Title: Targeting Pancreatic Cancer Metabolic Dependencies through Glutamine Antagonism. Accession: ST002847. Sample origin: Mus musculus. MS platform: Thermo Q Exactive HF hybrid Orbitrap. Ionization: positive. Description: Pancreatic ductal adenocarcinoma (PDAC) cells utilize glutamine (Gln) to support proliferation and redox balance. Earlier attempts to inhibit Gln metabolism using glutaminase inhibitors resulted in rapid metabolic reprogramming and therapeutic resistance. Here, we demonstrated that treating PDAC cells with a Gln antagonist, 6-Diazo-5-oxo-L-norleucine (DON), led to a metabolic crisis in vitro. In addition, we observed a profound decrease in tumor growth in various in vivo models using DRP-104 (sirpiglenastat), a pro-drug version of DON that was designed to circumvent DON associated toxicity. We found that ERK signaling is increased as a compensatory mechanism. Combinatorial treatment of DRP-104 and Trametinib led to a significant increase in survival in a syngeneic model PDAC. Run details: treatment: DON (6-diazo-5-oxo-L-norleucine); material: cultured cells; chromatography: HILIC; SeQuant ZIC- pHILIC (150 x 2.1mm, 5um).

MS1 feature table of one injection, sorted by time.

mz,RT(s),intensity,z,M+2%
193.1337,771,3.9e4,-,-
401.0594,771,3.7e4,-,-
275.1707,771,3.5e4,-,-
213.0480,772,1.3e5,-,-
168.0689,772,1.1e5,-,-
132.0769,772,4.1e4,-,-
227.0636,773,9.4e4,-,-
568.1831,773,6.3e4,-,-
121.9114,773,5.7e4,-,-
222.0291,773,3.6e4,-,-
88.0762,775,1.4e5,-,-
262.1503,776,9.0e4,-,-
160.1810,776,4.2e4,-,-
106.0865,777,1.5e5,-,-
274.9895,777,7.6e4,-,-
330.0720,779,2.5e5,-,-
262.1028,779,1.7e5,1,-
730.2351,779,7.5e4,1,-
279.6854,779,7.0e4,-,-
231.0263,779,6.6e4,-,-
146.1650,779,5.0e4,-,-
330.9847,779,4.4e4,-,-
128.9536,780,1.6e5,-,-
445.1635,780,9.3e4,-,-
284.0844,780,4.0e4,-,-
289.1610,780,4.0e4,-,-
293.0834,782,1.5e5,-,-
234.1443,782,5.2e4,-,-
261.1552,782,4.1e4,-,-
212.2074,782,3.8e4,-,-
72.0815,783,1.2e5,-,-
160.1807,783,4.2e4,-,-
204.1340,783,3.2e4,-,-
554.1675,784,3.8e4,-,-
97.0288,786,2.3e5,-,-
212.0400,787,1.2e5,-,-
241.0305,787,5.0e4,-,-
78.0080,787,4.2e4,-,-
123.0405,787,3.8e4,-,-
379.0363,788,1.6e5,-,-
324.0583,788,7.5e4,-,-
532.1854,788,5.7e4,-,-
78.0197,788,4.2e4,-,-
213.0150,788,3.9e4,-,-
338.0753,789,1.0e5,-,-
319.1603,789,9.7e4,-,-
568.1416,789,9.6e4,-,-
140.0106,789,8.3e4,-,-
245.0376,789,4.7e4,-,-
713.1022,789,4.2e4,-,-
487.5527,789,4.0e4,-,-
115.1232,789,3.4e4,-,-
691.1204,791,1.4e5,1,-
78.0177,791,4.7e4,-,-
217.0817,791,4.1e4,-,-
171.1379,791,3.2e4,-,-
373.0286,792,1.4e5,-,-
212.1495,792,1.3e5,-,-
184.1176,792,8.6e4,-,-
121.8853,792,8.3e4,-,-
121.9079,792,6.5e4,-,-
77.9953,792,5.5e4,-,-
248.0870,792,4.7e4,-,-
173.0206,792,3.6e4,-,-
221.0768,794,9.9e4,-,-
244.0923,794,4.7e4,-,-
435.0316,794,4.0e4,-,-
290.1448,794,3.9e4,-,-
152.0569,794,3.3e4,-,-
212.0386,795,1.5e5,1,-
103.9557,795,1.2e5,-,-
121.8640,795,6.6e4,-,-
617.0831,795,6.0e4,-,-
413.0501,795,4.7e4,-,-
360.9955,795,3.6e4,-,-
494.1043,795,3.2e4,-,-
78.0186,796,5.8e4,-,-
212.2074,796,3.7e4,-,-
305.0000,796,3.6e4,-,-
380.1307,796,3.3e4,-,-
198.1238,796,3.2e4,-,-
121.8627,797,5.7e4,-,-
220.9254,797,3.4e4,-,-
184.0289,799,6.8e4,-,-
81.0341,799,5.1e4,-,-
207.0050,799,4.7e4,-,-
184.1192,800,7.1e4,-,-
78.0180,800,4.8e4,-,-
176.9614,804,2.4e5,-,-
121.8837,804,4.3e4,-,-
380.1109,806,1.1e5,1,-
316.8937,806,5.0e4,-,-
78.0170,806,4.8e4,-,-
139.1229,806,4.2e4,-,-
212.1513,807,1.5e5,-,-
358.8749,807,5.6e4,-,-
88.1126,807,3.6e4,-,-
438.8414,807,3.3e4,-,-
336.8931,808,1.3e5,-,-
118.0864,808,4.1e4,-,-
261.0365,809,1.0e5,-,-
396.8595,809,4.0e4,-,-
171.1379,809,3.4e4,-,-
948.2121,811,7.5e4,-,-
121.8855,811,7.1e4,-,-
225.0154,811,6.3e4,-,-
77.9954,811,5.4e4,-,-
947.9613,811,5.0e4,2,-
276.1545,811,4.9e4,-,-
198.0970,812,1.2e5,-,-
251.0691,812,1.0e5,-,-
416.8593,812,6.0e4,-,-
121.8650,812,5.8e4,-,-
78.0185,812,5.1e4,-,-
78.0073,812,4.1e4,-,-
360.1387,812,3.2e4,-,-
256.9273,813,2.0e5,-,-
219.0051,813,1.8e5,-,-
179.0484,813,6.4e4,-,-
88.0762,814,1.2e5,-,-
278.9092,814,9.7e4,-,-
268.1026,814,9.0e4,-,-
948.7127,814,8.2e4,-,-
313.0286,814,6.6e4,-,-
237.0153,814,5.3e4,-,-
132.1019,814,4.3e4,-,-
244.0789,814,3.8e4,-,-
418.8411,814,3.7e4,-,-
273.0363,816,6.8e4,-,-
121.9077,816,5.9e4,-,-
380.8570,816,5.1e4,-,-
142.0861,816,4.3e4,-,-
78.0057,816,4.0e4,-,-
171.0052,816,3.7e4,-,-
237.9107,817,5.8e4,-,-
78.0173,817,5.7e4,-,-
77.9943,817,5.6e4,-,-
948.9638,817,4.2e4,-,-
184.1174,817,4.2e4,-,-
205.0817,818,1.3e5,-,-
121.8851,818,5.6e4,-,-
121.9056,818,5.5e4,-,-
121.8616,820,5.5e4,-,-
78.0172,820,4.9e4,-,-
487.5372,820,3.6e4,-,-
212.0385,821,1.9e5,-,-
103.9557,821,1.3e5,-,-
77.9949,821,4.8e4,-,-
78.0059,821,3.3e4,-,-
97.0288,823,2.4e5,-,-
223.0742,824,6.4e4,-,-
194.1176,824,4.1e4,-,-
665.0366,824,3.8e4,-,-
111.0919,824,3.4e4,-,-
211.4245,824,3.4e4,-,-
212.1505,825,1.7e5,1,-
426.9898,825,1.4e5,-,-
383.2163,825,1.1e5,-,-
121.8849,825,7.0e4,-,-
567.0598,825,5.8e4,-,-
121.9077,825,5.8e4,-,-
211.9826,825,5.5e4,-,-
121.8631,825,5.3e4,-,-
212.1261,825,4.9e4,-,-
748.6153,825,4.4e4,-,-
329.0758,826,4.9e4,-,-
502.9842,826,4.3e4,-,-
193.1337,826,4.3e4,-,-
78.0065,826,4.2e4,-,-
138.0548,826,3.3e4,-,-
113.1075,828,5.8e4,-,-
78.0179,828,5.1e4,-,-
211.3653,828,4.3e4,-,-
212.8285,828,3.8e4,-,-
217.1064,828,3.3e4,-,-
589.0421,829,2.1e5,1,-
121.8860,829,6.4e4,-,-
809.0086,829,5.1e4,-,-
132.1019,829,3.5e4,-,-
168.0688,830,1.5e5,-,-
611.0243,830,5.2e4,-,-
748.6174,830,5.0e4,-,-
706.0784,830,4.3e4,-,-
487.5482,830,3.9e4,-,-
212.0403,831,1.6e5,-,-
204.0868,831,4.7e4,-,-
241.1543,831,3.7e4,-,-
121.8878,832,6.6e4,-,-
121.8641,832,5.5e4,-,-
211.9840,832,5.0e4,-,-
291.1291,832,4.1e4,-,-
487.5553,832,3.4e4,-,-
348.0693,834,9.4e4,-,-
147.9836,834,7.2e4,-,-
78.0071,834,5.3e4,-,-
313.1747,834,3.7e4,-,-
121.8868,835,7.0e4,-,-
618.0721,835,6.1e4,-,-
212.0366,835,5.5e4,-,-
121.9091,836,5.9e4,-,-
